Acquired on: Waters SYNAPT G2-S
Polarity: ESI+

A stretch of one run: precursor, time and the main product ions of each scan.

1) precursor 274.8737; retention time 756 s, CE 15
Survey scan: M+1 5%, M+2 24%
m/z|intensidad
201.0474|100.0
183.0392|49.3
173.0532|37.9
187.1276|30.3
200.1287|28.8
190.1371|20.5
120.0819|18.8
171.0360|17.4
218.0981|17.4
191.1268|15.2
220.0991|13.7
230.0746|12.7
115.0583|12.1
232.1510|12.1

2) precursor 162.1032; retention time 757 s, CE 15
m/z|intensidad
162.1033|100.0
149.0728|98.0
123.0828|95.2
107.0606|84.0
108.0577|81.0
121.0767|78.4
134.0604|72.9
107.0694|70.0
145.0756|70.0
105.0689|61.6
136.0975|61.6
118.0682|58.8
148.1151|58.8
125.0945|53.2

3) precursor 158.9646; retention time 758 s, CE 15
m/z|intensidad
115.0550|100.0
119.0581|78.8
145.0755|72.7
116.1063|69.7
156.0830|42.4

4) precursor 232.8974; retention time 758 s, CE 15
m/z|intensidad
120.0864|100.0
149.0871|89.7
135.0898|64.1
195.0111|61.5
174.1321|59.0
152.1057|56.4
176.1083|56.4
188.1172|56.4
201.0481|56.4
148.0888|48.7
136.0886|46.1
159.1037|41.0
174.1049|41.0
133.0758|38.5

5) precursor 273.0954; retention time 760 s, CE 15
m/z|intensidad
118.0690|100.0
265.0631|96.5
273.0977|94.9
108.0694|88.0
130.9660|83.7
265.1492|77.2
134.9145|75.1
137.9502|75.1
182.2085|72.9
202.0905|72.9
241.7917|72.9
174.0703|70.8
147.9746|68.7
167.9779|68.7

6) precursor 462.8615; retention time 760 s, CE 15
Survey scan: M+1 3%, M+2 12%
m/z|intensidad
380.1459|100.0
122.9271|87.3
124.9221|83.0
436.8578|68.1
331.7439|63.8
320.8244|61.7
455.8509|59.6
204.1415|55.3
294.9047|55.3
292.0840|48.9
377.2821|48.9
407.8578|48.9
354.8911|42.6
141.9933|40.4

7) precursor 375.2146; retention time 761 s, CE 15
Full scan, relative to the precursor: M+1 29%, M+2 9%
m/z|intensidad
232.8110|100.0
183.7909|79.5
195.2520|59.1
255.2287|56.8
266.8667|56.8
106.9496|54.4
275.1053|52.3
375.2150|52.3
367.2015|43.2
293.1836|36.4
279.0994|34.1
219.1176|31.8

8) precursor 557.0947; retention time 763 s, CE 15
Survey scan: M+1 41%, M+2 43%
m/z|intensidad
557.0936|100.0
336.0621|12.2
332.0516|9.9
350.7459|9.9
501.3494|8.2
463.2827|8.0
281.9281|7.8
111.0827|7.6
340.7809|7.3
358.7698|7.3
374.6880|7.3
278.6962|7.2
407.0427|6.8
518.3776|6.8

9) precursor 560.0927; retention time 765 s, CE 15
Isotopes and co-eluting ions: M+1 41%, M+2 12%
m/z|intensidad
560.0898|100.0
122.9253|59.0
425.1455|29.9
190.9184|27.2
106.9518|24.5
338.9408|23.6
358.9529|18.1
123.9317|17.2
458.4530|17.2
395.1081|13.6
123.0300|12.7
342.9260|12.7

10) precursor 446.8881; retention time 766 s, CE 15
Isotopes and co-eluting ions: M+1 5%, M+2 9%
m/z|intensidad
140.0438|100.0
248.1434|97.0
301.2612|81.8
252.9885|75.8
375.3839|72.7
381.1602|72.7
266.8839|69.7
312.8894|66.7
243.0623|57.6
106.9504|45.5
196.9679|45.5
242.9294|45.5
314.8037|45.5
357.1730|45.5

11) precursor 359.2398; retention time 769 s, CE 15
m/z|intensidad
359.2402|100.0
298.9796|8.3
286.1275|6.0
226.2167|5.4
223.9066|5.2
226.0316|5.2
231.8648|4.6
313.1645|4.4
198.1700|4.2
269.3070|4.2
120.0890|3.8
222.1214|3.3
144.8953|3.1
302.3488|3.1

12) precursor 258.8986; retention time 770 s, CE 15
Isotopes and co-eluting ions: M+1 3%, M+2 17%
m/z|intensidad
243.1476|100.0
163.0738|95.5
235.2956|70.5
159.1037|65.9
156.0779|61.4
201.1000|54.5
134.0857|54.0
176.1411|52.3
177.0966|50.0
203.1109|45.5
160.0468|38.6
172.1092|38.6
201.1347|36.4
202.0678|34.1

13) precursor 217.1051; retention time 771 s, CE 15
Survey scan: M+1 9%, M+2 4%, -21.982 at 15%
m/z|intensidad
119.9332|100.0
217.1075|84.8
179.1383|66.1
116.8857|61.0
197.9594|59.3
112.9753|57.6
129.9550|52.5
186.1083|50.8
150.0641|45.8
177.0515|45.8
195.8861|45.8
204.8838|45.8
118.9175|44.1
115.0543|39.0

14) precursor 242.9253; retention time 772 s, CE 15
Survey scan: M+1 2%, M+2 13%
m/z|intensidad
124.0887|100.0
177.1124|47.1
199.0849|31.7
157.0864|27.9
187.1385|26.9
199.1436|26.9
146.1144|24.0
184.1095|24.0
190.1365|24.0
187.0964|21.2
203.1326|20.2
206.1404|19.2
199.0971|18.3
202.1353|18.3

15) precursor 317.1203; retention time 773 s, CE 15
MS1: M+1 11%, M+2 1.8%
m/z|intensidad
317.1203|100.0
188.1233|33.1
149.0777|19.7
309.9030|19.0
201.0449|16.9
259.1085|16.9
300.1336|16.9
300.1970|13.4
107.0874|12.7
255.1274|12.7

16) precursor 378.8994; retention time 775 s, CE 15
m/z|intensidad
194.1907|100.0
117.0293|96.0
250.0838|64.0
288.1127|54.0
173.0486|50.0
265.1520|48.0
156.0414|38.0
224.0322|38.0
241.0906|38.0
172.9575|36.0
321.1689|34.0
326.9703|30.0
351.0970|28.0

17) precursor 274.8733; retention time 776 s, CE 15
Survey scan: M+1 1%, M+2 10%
m/z|intensidad
201.0458|100.0
201.0356|25.6
176.8247|16.1
173.0560|12.7
175.1226|11.6
173.0520|11.6
144.1085|11.2
218.1340|10.7
154.0743|9.8
146.0935|9.4
151.9594|9.4
159.0899|8.9
132.0562|8.9
218.0865|8.5

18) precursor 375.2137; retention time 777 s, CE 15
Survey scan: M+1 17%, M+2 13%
m/z|intensidad
300.1485|100.0
372.3371|69.6
329.7419|56.5
258.2576|52.2
300.1742|52.2
153.1308|50.0
276.1683|47.8
315.1900|45.7
321.1416|45.7
156.0442|37.0
161.1415|32.6

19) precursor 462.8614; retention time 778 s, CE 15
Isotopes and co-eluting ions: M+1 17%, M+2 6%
m/z|intensidad
122.9248|100.0
376.1422|46.9
288.0733|39.1
456.4950|34.4
352.9237|31.2
189.9565|29.7
290.1797|28.1
313.8466|28.1
144.9292|26.6
328.1301|26.6
380.7187|26.6

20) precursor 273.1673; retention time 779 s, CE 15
m/z|intensidad
185.7867|100.0
189.1166|95.8
187.9334|91.7
147.8409|79.2
247.7769|77.1
234.2254|62.5
235.1277|62.5
131.0729|60.4
219.0532|60.4
263.0530|58.3
163.9469|54.2
173.0277|54.2
185.0512|54.2
235.9696|54.2

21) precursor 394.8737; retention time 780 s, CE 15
m/z|intensidad
221.1069|100.0
378.7632|64.8
222.1773|61.1
266.9152|61.1
348.1527|61.1
122.9269|55.6
332.3066|53.7
378.8941|53.7
158.9218|51.9
312.7080|44.4
217.1542|40.7
302.2603|40.7
251.8384|37.0
276.0232|37.0

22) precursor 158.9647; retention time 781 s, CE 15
m/z|intensidad
120.0823|100.0
146.0838|92.8
125.9844|82.1
118.0661|78.6
157.0865|78.6
117.0568|67.8
122.0839|64.3
148.0762|57.1
134.0706|53.6

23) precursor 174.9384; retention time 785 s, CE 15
m/z|intensidad
137.1091|100.0
159.0714|75.5
134.0630|71.1
132.0833|66.7
136.0222|66.7
107.0634|57.8
163.0306|48.9
164.0363|39.0
160.1137|37.8
105.0561|35.5
163.0758|33.3
135.0885|31.1
164.0423|23.6

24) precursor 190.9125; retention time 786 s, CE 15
m/z|intensidad
136.0749|100.0
107.0598|54.8
174.1055|54.8
152.1434|38.1
107.0491|33.3
130.0633|33.3

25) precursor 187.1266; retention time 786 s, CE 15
m/z|intensidad
173.1030|100.0
162.0892|82.9
172.0892|82.9
173.0977|81.6
156.0574|67.1
160.0908|63.2
175.1127|59.2

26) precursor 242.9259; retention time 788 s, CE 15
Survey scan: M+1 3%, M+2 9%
m/z|intensidad
124.0883|100.0
148.0910|22.7
182.0947|20.3
205.1687|19.0
172.0837|17.4
214.1225|15.3
128.0603|14.9
212.1233|12.8
185.0192|11.2
142.9511|10.8
185.0960|10.3
145.0756|9.9
118.0643|9.9
215.1169|7.9

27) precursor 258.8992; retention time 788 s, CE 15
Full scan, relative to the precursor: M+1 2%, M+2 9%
m/z|intensidad
160.0888|100.0
172.0866|97.1
158.0998|58.0
137.0835|55.0
175.1041|43.3
200.0885|34.8
187.1235|30.4
143.0635|29.0
216.1241|28.7
219.1643|27.5
177.1034|26.1
193.0990|24.4
204.0189|21.7
135.0656|20.3

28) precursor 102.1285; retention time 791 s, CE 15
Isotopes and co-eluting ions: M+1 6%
m/z|intensidad
102.1290|100.0
102.4322|20.2

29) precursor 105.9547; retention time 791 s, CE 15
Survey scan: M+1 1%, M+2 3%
m/z|intensidad
100.0248|100.0

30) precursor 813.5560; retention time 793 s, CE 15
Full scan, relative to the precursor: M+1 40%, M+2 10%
m/z|intensidad
813.5589|100.0
274.8704|6.6
122.9244|5.3
258.8964|4.6
325.0085|4.6
488.9924|4.5
218.9271|4.3
411.0513|4.3
112.8965|3.8
116.8912|3.6
431.3465|3.5
530.0427|3.5
404.8177|3.3
480.0554|2.9

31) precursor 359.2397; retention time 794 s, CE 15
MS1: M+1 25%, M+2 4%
m/z|intensidad
359.2402|100.0
316.1338|5.1
262.9131|4.6
319.1753|4.6
284.9901|2.9
356.8990|2.9
178.0996|2.8

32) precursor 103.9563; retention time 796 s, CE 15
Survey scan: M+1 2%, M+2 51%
m/z|intensidad
101.5058|100.0
100.0783|95.6
102.0794|82.6
101.3682|60.8

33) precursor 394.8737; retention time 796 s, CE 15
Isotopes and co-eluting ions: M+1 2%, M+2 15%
m/z|intensidad
236.1077|100.0
295.1640|97.9
194.2089|70.8
273.1325|68.8
238.2851|56.2
263.2091|54.2
152.9590|47.9
230.1437|47.9
204.0245|45.8
303.7870|45.8
228.0789|43.8
268.7086|43.8
122.9244|39.6
180.1348|39.6

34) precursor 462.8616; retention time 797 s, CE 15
m/z|intensidad
122.9236|100.0
174.9387|62.2
106.9508|31.1
332.8978|29.6
234.1461|27.4
440.8422|24.4
275.1241|22.2
343.1710|21.5
159.9675|17.0
296.1375|17.0
324.9334|17.0
406.2218|17.0
258.9020|16.3
270.3283|16.3

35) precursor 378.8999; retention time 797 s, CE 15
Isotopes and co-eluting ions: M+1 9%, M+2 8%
m/z|intensidad
337.7657|100.0
171.0652|32.4
254.1089|29.8
334.2417|26.3
277.1077|25.4
151.1263|23.7
142.9364|21.9
141.0655|18.3
340.1543|17.5
364.4043|17.5
158.1541|17.3
217.1225|16.7
201.0989|14.9
255.1315|13.2

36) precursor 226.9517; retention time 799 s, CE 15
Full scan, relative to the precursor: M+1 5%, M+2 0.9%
m/z|intensidad
148.0876|100.0
134.0944|57.6
199.8150|53.0
146.0711|47.0
161.0942|44.7
159.8773|34.8
186.1280|31.8
189.1140|31.8
108.8889|31.1
221.9699|30.3
223.0254|30.3
105.8671|27.3
191.9811|27.3
213.1112|27.3

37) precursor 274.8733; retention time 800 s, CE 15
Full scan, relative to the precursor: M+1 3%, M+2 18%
m/z|intensidad
177.1111|100.0
133.0230|97.6
165.1028|92.7
121.0427|73.2
205.1344|73.2
123.0652|68.1
221.0862|63.4
172.1025|56.1
191.9584|56.1
229.1409|53.7
242.0217|53.7
115.0535|51.2
219.0902|50.7
220.0875|46.3

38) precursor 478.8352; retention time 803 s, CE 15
m/z|intensidad
122.9248|100.0
148.0813|23.7
124.9230|18.5
210.0486|17.2
217.8379|16.7
140.9607|14.6
220.8340|14.1
372.8518|12.1
141.9128|11.6
247.0235|11.6
426.2233|11.6
295.0520|11.1
356.1293|11.1
135.0077|10.6

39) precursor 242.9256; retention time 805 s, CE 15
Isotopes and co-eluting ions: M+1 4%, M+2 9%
m/z|intensidad
172.0898|100.0
100.9582|73.8
161.8961|68.9
180.1899|65.5
124.0859|62.1
116.9532|52.2
114.9559|41.5
110.9208|41.3
193.1840|39.6
116.8804|36.2
229.1118|34.5
114.9178|32.8
163.9714|32.8
164.9735|32.8

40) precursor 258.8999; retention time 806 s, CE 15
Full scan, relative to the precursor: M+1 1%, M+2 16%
m/z|intensidad
114.8989|100.0
146.9083|94.7
158.8909|61.2
176.1453|56.1
118.9234|54.9
108.0524|53.8
136.9345|52.6
174.9227|44.4
212.9166|35.1
221.0940|35.1
175.0347|33.9
202.8867|31.6
220.0666|31.6
175.0944|30.4

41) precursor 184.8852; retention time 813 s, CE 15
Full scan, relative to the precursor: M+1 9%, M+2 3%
m/z|intensidad
101.9519|100.0
101.8958|22.4
145.9482|15.6
104.1274|14.5
101.9638|13.0

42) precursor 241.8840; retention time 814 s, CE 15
m/z|intensidad
183.8611|100.0
145.9692|82.0
155.8610|82.0
201.9011|82.0
145.9102|74.0
118.9827|62.0
120.9554|58.0
192.8924|57.7
130.8883|56.0
129.9723|52.0
157.0767|46.0
113.9380|45.6
133.9669|44.0
203.0780|44.0

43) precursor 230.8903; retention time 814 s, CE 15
m/z|intensidad
132.9038|100.0
150.9102|31.2
150.9382|28.0
152.8993|28.0
118.9185|26.9
108.0621|25.8
152.9071|25.8
140.8886|24.7
164.9035|23.7
167.9240|22.6
197.8909|21.5
130.0207|20.4
150.9177|20.4
148.0867|20.4

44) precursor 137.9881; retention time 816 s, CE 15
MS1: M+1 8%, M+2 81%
m/z|intensidad
129.0459|100.0
100.9593|88.9
130.0868|85.2
126.1013|66.7
134.9415|62.9
113.9641|55.5

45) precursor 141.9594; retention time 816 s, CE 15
m/z|intensidad
100.9575|100.0
103.9556|33.8
127.0420|29.4
127.9051|26.2
120.0228|22.1

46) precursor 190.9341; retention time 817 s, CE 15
m/z|intensidad
107.0500|100.0
173.1429|30.4
118.9207|24.5
146.0592|23.5
153.9069|22.5
132.9039|14.7
166.9516|13.7

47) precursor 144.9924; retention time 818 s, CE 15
m/z|intensidad
118.7540|100.0
105.9525|13.0
132.2581|13.0

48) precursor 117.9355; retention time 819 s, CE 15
m/z|intensidad
103.0006|100.0
109.3679|51.7
110.5023|34.5
103.4268|25.9

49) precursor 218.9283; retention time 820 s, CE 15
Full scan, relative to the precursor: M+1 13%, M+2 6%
m/z|intensidad
177.1049|100.0
132.9041|88.4
118.9229|63.2
168.0267|60.4
140.9595|44.2
114.9594|40.7
136.9300|37.2
191.0000|34.8
151.9250|33.7
133.9095|32.6
179.0804|23.3
115.9684|18.6

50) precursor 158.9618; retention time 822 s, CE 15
m/z|intensidad
106.9905|100.0
117.9425|90.9

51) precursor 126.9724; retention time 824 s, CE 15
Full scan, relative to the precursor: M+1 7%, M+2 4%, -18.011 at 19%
m/z|intensidad
105.9850|100.0
111.9008|100.0
124.1368|75.7
113.9662|66.4
105.8522|60.0
115.0666|56.0

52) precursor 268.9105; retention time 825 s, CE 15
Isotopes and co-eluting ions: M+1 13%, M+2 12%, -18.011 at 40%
m/z|intensidad
166.9335|100.0
148.9223|71.1
156.8893|57.8
164.9386|55.6
172.8611|50.0
133.9138|45.6
149.9047|43.3
150.9380|40.0
113.9662|34.2
157.9001|33.3
120.8785|32.0
156.0837|31.1
167.9339|31.1
169.8660|30.0

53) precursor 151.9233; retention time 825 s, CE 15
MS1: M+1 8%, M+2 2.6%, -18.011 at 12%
m/z|intensidad
113.9656|100.0
108.0713|19.0
136.1155|19.0
111.9682|17.2

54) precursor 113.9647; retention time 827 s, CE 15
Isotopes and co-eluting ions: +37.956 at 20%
m/z|intensidad
109.7703|100.0
106.7121|68.9
110.9961|68.9
105.0773|65.5
101.2206|51.7
105.9117|51.7
110.1982|48.3
111.3945|48.3

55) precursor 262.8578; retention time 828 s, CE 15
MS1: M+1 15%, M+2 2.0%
m/z|intensidad
133.9126|100.0
151.9229|82.9
132.9067|65.6
133.9036|27.7
190.9376|24.9
130.0498|24.3
153.9146|21.3
152.9184|17.2
160.1006|17.2
132.9017|16.7
121.9634|16.6
168.9243|16.0
131.9187|16.0
149.9062|15.4

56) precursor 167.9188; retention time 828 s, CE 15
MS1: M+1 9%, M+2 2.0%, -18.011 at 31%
m/z|intensidad
152.0619|100.0
112.9565|90.7
109.0780|69.5
153.0750|46.5

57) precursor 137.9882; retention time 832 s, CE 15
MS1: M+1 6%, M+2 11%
m/z|intensidad
129.6213|100.0
108.8315|86.9
100.9560|79.2
123.9550|70.8
125.0454|66.7

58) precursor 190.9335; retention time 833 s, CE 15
m/z|intensidad
107.0522|100.0
115.9625|33.9
152.9068|32.3
110.9594|30.6
135.0409|30.6
135.0482|27.4
140.1585|25.8
149.9062|25.8
112.9542|24.2
150.9184|24.2
168.9281|24.2

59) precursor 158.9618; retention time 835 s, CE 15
m/z|intensidad
107.0716|100.0
109.0665|87.9
150.1900|72.7
142.0381|72.1
114.1296|69.7
101.8738|62.7
112.0797|45.5
143.0750|45.5

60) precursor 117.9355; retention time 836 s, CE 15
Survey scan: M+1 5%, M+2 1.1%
m/z|intensidad
104.2057|100.0

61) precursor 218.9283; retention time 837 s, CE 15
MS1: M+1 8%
m/z|intensidad
132.9043|100.0
114.0654|60.0
133.9125|54.3
184.1190|42.8
191.0906|40.0
178.8946|35.7
144.0777|34.3
174.0991|34.1
115.9788|32.9
115.0534|30.0
156.9776|27.1
118.9198|24.3
192.8701|24.3
125.1665|22.9

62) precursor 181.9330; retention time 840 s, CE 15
m/z|intensidad
167.9173|100.0
148.9097|89.6
124.0468|65.5
108.0576|62.1
167.0698|51.7

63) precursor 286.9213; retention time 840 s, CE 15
m/z|intensidad
209.8735|100.0
171.8580|21.1
128.8724|17.4
210.8741|15.1
262.8050|12.9
223.8353|10.6
131.0819|9.9
111.9628|9.0
229.8851|8.7
229.8790|8.7
132.9039|8.5
229.8713|8.5
201.8877|7.8
118.9216|7.6

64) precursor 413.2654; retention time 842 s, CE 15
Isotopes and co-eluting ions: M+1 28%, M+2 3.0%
m/z|intensidad
267.8463|100.0
403.7065|60.8
248.8277|50.0
310.7987|50.0
311.8400|49.8
249.8385|47.3
277.7917|45.9
292.7917|45.9
229.8028|44.6
207.8825|41.9
265.8326|39.2
110.9758|32.4
310.2848|32.4
320.7748|32.4

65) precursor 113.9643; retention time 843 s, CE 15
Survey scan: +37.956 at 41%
m/z|intensidad
111.5397|100.0
108.3293|69.6

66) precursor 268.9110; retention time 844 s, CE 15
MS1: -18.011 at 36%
m/z|intensidad
132.9047|100.0
161.8736|82.3
149.9086|82.2
149.9040|67.9
150.9182|67.3
130.9087|58.3
133.9131|56.6
155.0398|41.9
124.9929|41.7
236.8291|40.4
198.9277|38.9
193.8730|37.4
232.0383|35.9
166.9358|34.4

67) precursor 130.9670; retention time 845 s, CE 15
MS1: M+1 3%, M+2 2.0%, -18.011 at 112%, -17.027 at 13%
m/z|intensidad
112.9566|100.0

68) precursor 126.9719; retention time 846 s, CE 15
m/z|intensidad
126.0911|100.0

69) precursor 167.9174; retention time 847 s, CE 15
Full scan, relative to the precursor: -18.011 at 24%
m/z|intensidad
112.9548|100.0
130.9634|64.8
106.8641|38.9
115.1277|27.8
124.1606|27.8
164.8473|25.9

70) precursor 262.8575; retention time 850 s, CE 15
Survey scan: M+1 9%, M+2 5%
m/z|intensidad
133.9128|100.0
132.9038|59.7
151.9209|49.6
150.9137|35.4
117.8348|23.0
117.8536|22.6
134.9184|22.1
145.0627|19.9
229.8663|19.5
100.9912|14.2
245.2346|14.2
179.8735|13.3
211.8732|12.4
160.8459|11.9

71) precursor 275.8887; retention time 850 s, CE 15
m/z|intensidad
133.9121|100.0
132.9045|70.6
149.9075|57.1
151.9220|49.0
172.8607|34.6
173.8707|33.6
195.9122|27.8
201.0468|26.2
150.9150|23.2
184.9061|18.5
133.9015|17.4
162.8778|17.4
157.8989|15.4
213.9259|12.8

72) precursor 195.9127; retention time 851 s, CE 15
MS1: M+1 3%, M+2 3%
m/z|intensidad
107.1053|100.0
178.9637|100.0
174.0794|67.4
138.8782|63.0
129.9202|56.5
190.9910|56.5
115.9665|47.8
143.9433|47.8
189.0405|39.1
119.9703|32.6
132.9087|32.6
149.0203|32.6

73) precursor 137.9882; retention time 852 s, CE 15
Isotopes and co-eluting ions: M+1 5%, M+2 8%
m/z|intensidad
127.8899|100.0

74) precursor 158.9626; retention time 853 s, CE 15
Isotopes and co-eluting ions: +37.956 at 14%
m/z|intensidad
131.0469|100.0
123.0333|60.7

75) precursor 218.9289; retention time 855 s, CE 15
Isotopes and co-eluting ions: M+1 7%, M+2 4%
m/z|intensidad
153.0711|100.0
159.1154|75.0
114.9599|70.8
115.0958|60.4
178.9105|58.3
132.9064|56.5
120.9169|54.0
150.9141|45.8
184.9147|43.8
168.9244|41.1
113.1140|39.6
144.8679|39.6
104.8994|37.5
143.0075|33.3

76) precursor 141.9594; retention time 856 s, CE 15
m/z|intensidad
139.8629|100.0

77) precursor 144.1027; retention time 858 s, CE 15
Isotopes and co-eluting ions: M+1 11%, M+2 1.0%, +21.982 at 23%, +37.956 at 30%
m/z|intensidad
144.1031|100.0

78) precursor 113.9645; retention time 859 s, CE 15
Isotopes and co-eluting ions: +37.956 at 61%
m/z|intensidad
107.4979|100.0
109.9563|50.8
103.7143|28.9
104.0839|15.9

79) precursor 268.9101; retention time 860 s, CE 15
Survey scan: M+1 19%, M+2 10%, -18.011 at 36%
m/z|intensidad
132.9050|100.0
186.8829|79.5
210.9922|78.3
149.9068|66.3
210.8834|62.1
212.8671|48.2
173.9167|47.0
187.8788|43.4
213.9224|38.5
222.1118|38.5
151.9241|34.9
195.8664|30.1
219.2388|27.7
150.9113|27.4

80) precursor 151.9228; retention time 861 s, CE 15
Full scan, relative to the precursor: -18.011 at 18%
m/z|intensidad
114.1621|100.0
111.9701|60.6

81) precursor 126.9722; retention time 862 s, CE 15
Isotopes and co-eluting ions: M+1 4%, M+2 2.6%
m/z|intensidad
109.6514|100.0

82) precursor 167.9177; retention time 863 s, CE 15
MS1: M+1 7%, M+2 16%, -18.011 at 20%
m/z|intensidad
147.0350|100.0
112.9594|93.5
127.0265|52.2
109.9677|38.3
126.9475|32.6

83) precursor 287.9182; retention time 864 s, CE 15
m/z|intensidad
209.8731|100.0
172.8629|71.0
132.9003|67.0
211.8712|60.4
157.8959|53.9
175.0822|51.3
210.8779|47.1
209.8784|47.0
248.8853|46.0
199.8908|42.1
212.7699|35.5
229.8725|35.5
213.0793|34.2
281.7994|34.2

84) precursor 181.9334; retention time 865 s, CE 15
m/z|intensidad
135.0691|100.0
100.9337|48.9
147.0322|46.8
142.0792|36.2

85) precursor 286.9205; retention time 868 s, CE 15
m/z|intensidad
209.8751|100.0
212.8707|27.2
172.8616|19.9
229.8725|19.9
227.8816|16.7
210.8741|15.2
245.8916|14.9
247.8878|11.5
132.9044|9.2
109.0755|8.4
129.9051|7.6
144.1049|7.3
111.8961|6.3
211.8897|6.0

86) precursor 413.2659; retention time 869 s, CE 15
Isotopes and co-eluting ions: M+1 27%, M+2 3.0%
m/z|intensidad
311.8374|100.0
249.8419|72.7
293.8272|56.1
413.2619|50.8
231.8262|48.5
249.0646|48.5
133.9149|45.5
248.8220|40.9
339.8314|40.9
265.7967|37.9
233.8702|36.4
329.8600|30.3
264.8040|28.8
267.8458|28.8

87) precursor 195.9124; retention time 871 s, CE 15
m/z|intensidad
166.0076|100.0
164.8453|35.5
170.9414|33.3
165.0747|29.0
177.9613|27.8
103.9798|20.4
138.9628|20.4
138.9527|19.4
195.9122|18.3
166.0506|17.9
142.0334|17.2
124.9664|16.1
133.9478|15.1

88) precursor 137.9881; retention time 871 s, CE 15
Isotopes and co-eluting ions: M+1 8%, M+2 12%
m/z|intensidad
135.4864|100.0

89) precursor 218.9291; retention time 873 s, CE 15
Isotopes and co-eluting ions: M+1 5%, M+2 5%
m/z|intensidad
118.9190|100.0
132.8977|38.8
136.9332|35.5
128.0608|26.4
168.9269|24.0
132.9064|23.0
152.9307|22.3
138.9617|21.5
133.9096|15.7
142.9341|11.6

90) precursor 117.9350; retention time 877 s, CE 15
m/z|intensidad
118.0865|100.0

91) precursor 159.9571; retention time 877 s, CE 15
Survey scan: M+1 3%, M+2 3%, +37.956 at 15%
m/z|intensidad
146.0766|100.0
108.8703|73.7
